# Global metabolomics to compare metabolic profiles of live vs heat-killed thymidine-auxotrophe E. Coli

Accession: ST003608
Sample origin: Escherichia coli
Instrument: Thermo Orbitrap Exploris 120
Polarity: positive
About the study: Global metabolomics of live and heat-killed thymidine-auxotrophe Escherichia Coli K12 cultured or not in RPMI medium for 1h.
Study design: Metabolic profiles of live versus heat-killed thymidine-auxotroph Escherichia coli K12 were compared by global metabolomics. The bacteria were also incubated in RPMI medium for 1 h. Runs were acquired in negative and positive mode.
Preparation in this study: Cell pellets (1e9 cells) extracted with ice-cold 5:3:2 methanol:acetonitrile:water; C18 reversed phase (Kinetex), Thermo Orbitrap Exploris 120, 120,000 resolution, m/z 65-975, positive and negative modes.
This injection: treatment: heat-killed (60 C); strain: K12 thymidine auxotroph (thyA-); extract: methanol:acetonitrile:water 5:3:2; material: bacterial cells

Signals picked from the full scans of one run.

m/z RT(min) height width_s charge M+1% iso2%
469.361 3.36 5.7e4 3 - - -
81.930 3.36 5.4e4 2 - - -
81.380 3.36 4.2e4 2 - - -
369.352 3.36 4.1e4 6 - - -
110.522 3.36 5.6e4 6 - - -
127.087 3.37 6.4e4 5 - - -
195.160 3.37 4.1e4 19 - - -
146.048 3.37 3.8e4 21 - - -
232.156 3.37 3.8e4 5 - - -
139.087 3.37 3.4e4 33 - - -
87.092 3.37 4.9e5 2 - - -
113.107 3.37 1.5e5 3 - - -
103.087 3.37 1.0e5 4 - - -
119.082 3.37 6.4e4 1 - - -
535.193 3.37 5.2e4 2 - - -
144.113 3.37 4.7e4 2 - - -
139.123 3.37 4.0e4 16 - - -
130.098 3.37 3.9e4 15 - - -
110.071 3.38 9.3e5 5 1 5 -
97.076 3.38 8.9e5 5 1 3 -
126.103 3.38 8.2e5 2 1 5 -
128.118 3.38 7.6e5 2 1 6 -
101.071 3.38 7.2e5 5 - - -
153.114 3.38 6.1e5 5 1 6 -
112.087 3.38 5.9e5 3 1 4 -
122.071 3.38 5.0e5 5 1 5 -
151.098 3.38 4.5e5 5 1 9 -
136.087 3.38 3.5e5 5 - - -
138.103 3.38 3.3e5 3 - - -
99.092 3.38 2.0e5 2 - - -
95.061 3.38 1.8e5 5 - - -
140.118 3.38 1.7e5 3 - - -
109.076 3.38 1.6e5 4 - - -
155.129 3.38 1.6e5 3 - - -
131.082 3.38 1.5e5 3 - - -
152.118 3.38 1.4e5 5 - - -
169.145 3.38 1.3e5 3 - - -
194.140 3.38 1.3e5 5 - - -
107.061 3.38 1.2e5 6 - - -
137.082 3.38 1.2e5 5 - - -
